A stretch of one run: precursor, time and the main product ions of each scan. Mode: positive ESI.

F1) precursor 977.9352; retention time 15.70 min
peaks <- data.frame(MZ = c(659.2868, 977.9356, 660.2905, 661.2936, 974.9269, 975.4319, 659.7884, 975.9297),
  height = c(100.0, 82.5, 35.7, 8.3, 4.5, 2.6, 2.5, 2.1))

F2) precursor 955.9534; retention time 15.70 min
peaks <- data.frame(MZ = c(637.3047, 638.3085, 581.2440, 639.3104, 582.2475),
  height = c(100.0, 39.2, 25.6, 7.5, 7.0))

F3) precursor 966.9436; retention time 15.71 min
peaks <- data.frame(MZ = c(637.3046, 966.9456, 659.2863, 660.2891, 638.3093, 581.2441, 582.2463, 639.3085, 661.2986, 525.1787),
  height = c(100.0, 92.2, 86.8, 33.4, 33.2, 28.6, 11.3, 7.3, 6.3, 2.9))

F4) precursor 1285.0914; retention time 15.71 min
peaks <- data.frame(MZ = c(637.3044, 659.2863, 1273.6005, 1274.6027, 638.3096, 1285.0931, 660.2915, 966.9484, 966.4425, 1275.6086),
  height = c(100.0, 88.3, 56.8, 38.9, 38.7, 29.8, 26.8, 15.7, 15.6, 12.6))

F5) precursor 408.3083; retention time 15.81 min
peaks <- data.frame(MZ = c(351.3224, 250.1777, 221.1754, 295.2613, 81.0183, 352.3240, 236.1642, 94.0265),
  height = c(100.0, 83.4, 60.6, 48.0, 24.2, 23.1, 18.9, 17.1))

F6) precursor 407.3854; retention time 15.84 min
peaks <- data.frame(MZ = c(407.3864, 351.3238, 295.2609, 250.1776, 352.3251, 221.1755),
  height = c(100.0, 30.8, 15.2, 9.8, 7.6, 4.9))

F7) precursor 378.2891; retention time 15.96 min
peaks <- data.frame(MZ = c(378.2888, 112.0284, 131.0020),
  height = c(100.0, 88.1, 27.9))

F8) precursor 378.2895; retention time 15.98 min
peaks <- data.frame(MZ = c(378.2896, 112.0279, 245.1593, 131.0019),
  height = c(100.0, 69.9, 35.4, 24.9))

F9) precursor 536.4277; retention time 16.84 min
peaks <- data.frame(MZ = c(536.4279, 489.4287, 419.3503, 490.4305, 347.2938, 415.3550, 277.2136, 324.2276, 416.3619, 291.2293),
  height = c(100.0, 32.3, 12.8, 12.3, 12.2, 11.6, 9.9, 9.1, 8.9, 7.7))

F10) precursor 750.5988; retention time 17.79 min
peaks <- data.frame(MZ = c(413.2664, 414.2708, 301.1420, 189.0169, 415.2731, 360.3248),
  height = c(100.0, 23.6, 12.4, 2.6, 2.5, 2.2))

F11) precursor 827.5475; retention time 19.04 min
peaks <- data.frame(MZ = c(827.5462, 315.1050, 333.1146, 587.3392),
  height = c(100.0, 17.3, 3.3, 3.1))

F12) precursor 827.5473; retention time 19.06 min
peaks <- data.frame(MZ = c(827.5469, 315.1051, 333.1155, 295.2245, 316.1088, 587.3398, 559.3048, 216.9420),
  height = c(100.0, 26.5, 5.1, 4.3, 4.0, 3.6, 1.7, 1.5))

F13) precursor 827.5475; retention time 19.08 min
peaks <- data.frame(MZ = c(827.5463, 315.1055, 316.1076, 333.1147, 295.2244, 587.3386),
  height = c(100.0, 22.6, 3.8, 3.0, 2.5, 2.4))

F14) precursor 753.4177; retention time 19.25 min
peaks <- data.frame(MZ = c(753.4155, 158.9634, 226.9497),
  height = c(100.0, 3.1, 2.6))

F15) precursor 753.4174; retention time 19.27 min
peaks <- data.frame(MZ = c(753.4152, 226.9525),
  height = c(100.0, 3.6))

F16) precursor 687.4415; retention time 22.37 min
peaks <- data.frame(MZ = c(685.4356, 687.4414),
  height = c(100.0, 16.5))

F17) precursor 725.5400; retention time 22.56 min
peaks <- data.frame(MZ = c(685.4352, 686.4376, 725.5384, 413.2750, 414.2767, 357.2383),
  height = c(100.0, 36.2, 24.0, 19.8, 4.2, 3.1))

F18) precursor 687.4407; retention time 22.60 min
peaks <- data.frame(MZ = c(685.4343, 687.4399),
  height = c(100.0, 14.2))

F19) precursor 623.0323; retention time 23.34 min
peaks <- data.frame(MZ = c(623.0314, 540.0068, 477.9885, 331.9537, 393.9703, 558.0179, 475.9955, 351.9612),
  height = c(100.0, 67.2, 37.2, 35.5, 34.4, 25.8, 22.1, 16.5))

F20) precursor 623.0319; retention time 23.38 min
peaks <- data.frame(MZ = c(623.0315, 540.0069, 393.9702, 477.9923, 455.9872, 475.9940, 558.0151, 413.9750, 331.9548, 415.9731),
  height = c(100.0, 73.1, 42.1, 30.9, 27.6, 26.7, 23.3, 22.8, 21.3, 20.6))

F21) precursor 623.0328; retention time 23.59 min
peaks <- data.frame(MZ = c(623.0309, 540.0064, 477.9904, 475.9946, 393.9709, 331.9531, 558.0164, 413.9788, 455.9877, 351.9595),
  height = c(100.0, 66.8, 45.6, 34.8, 33.3, 30.4, 28.5, 26.3, 23.1, 19.5))

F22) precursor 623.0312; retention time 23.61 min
peaks <- data.frame(MZ = c(623.0323, 540.0073, 393.9714, 477.9900, 475.9940, 558.0179, 455.9880, 331.9538, 413.9780, 125.9919),
  height = c(100.0, 82.9, 37.8, 34.2, 26.1, 24.7, 24.6, 20.2, 19.5, 15.9))

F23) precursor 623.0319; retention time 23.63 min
peaks <- data.frame(MZ = c(623.0331, 540.0065, 393.9702, 477.9930, 413.9752, 558.0151, 455.9874, 475.9933, 331.9548, 415.9747),
  height = c(100.0, 71.2, 35.7, 32.4, 30.5, 23.9, 22.8, 20.2, 16.9, 14.4))

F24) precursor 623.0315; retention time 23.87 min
peaks <- data.frame(MZ = c(623.0330, 540.0072, 477.9895, 331.9541, 393.9719, 558.0176, 475.9933, 413.9763, 455.9880, 351.9615),
  height = c(100.0, 67.5, 37.0, 33.8, 32.0, 22.0, 19.4, 18.4, 17.9, 16.7))

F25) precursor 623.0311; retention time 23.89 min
peaks <- data.frame(MZ = c(623.0327, 540.0078, 477.9906, 393.9703, 475.9943, 331.9536, 413.9754, 455.9883, 558.0189, 415.9720),
  height = c(100.0, 85.3, 56.1, 55.6, 34.0, 32.9, 31.1, 29.5, 28.5, 28.1))

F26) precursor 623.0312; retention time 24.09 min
peaks <- data.frame(MZ = c(623.0294, 540.0057, 393.9693, 455.9878, 413.9764, 477.9861, 475.9931, 558.0128, 331.9551),
  height = c(100.0, 75.5, 38.1, 37.3, 36.7, 36.6, 35.8, 34.5, 33.5))

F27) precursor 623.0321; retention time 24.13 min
peaks <- data.frame(MZ = c(623.0314, 540.0068, 477.9894, 393.9733, 455.9896, 475.9952),
  height = c(100.0, 63.1, 34.8, 33.6, 26.7, 26.3))

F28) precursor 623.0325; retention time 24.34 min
peaks <- data.frame(MZ = c(623.0292, 540.0054, 477.9913, 455.9871, 331.9535),
  height = c(100.0, 79.0, 42.2, 31.3, 27.2))

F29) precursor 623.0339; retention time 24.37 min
peaks <- data.frame(MZ = c(623.0314, 540.0069, 477.9886, 413.9776, 393.9698, 558.0167),
  height = c(100.0, 96.4, 42.6, 36.3, 34.7, 33.1))

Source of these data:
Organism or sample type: Burkholderia cenocepacia
Acquired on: impact II
Sample: strain: K56-2; medium: M9 minimal medium; genotype: hmgA mutant (pyomelanin-producing); method: positive mode, impact II
Project: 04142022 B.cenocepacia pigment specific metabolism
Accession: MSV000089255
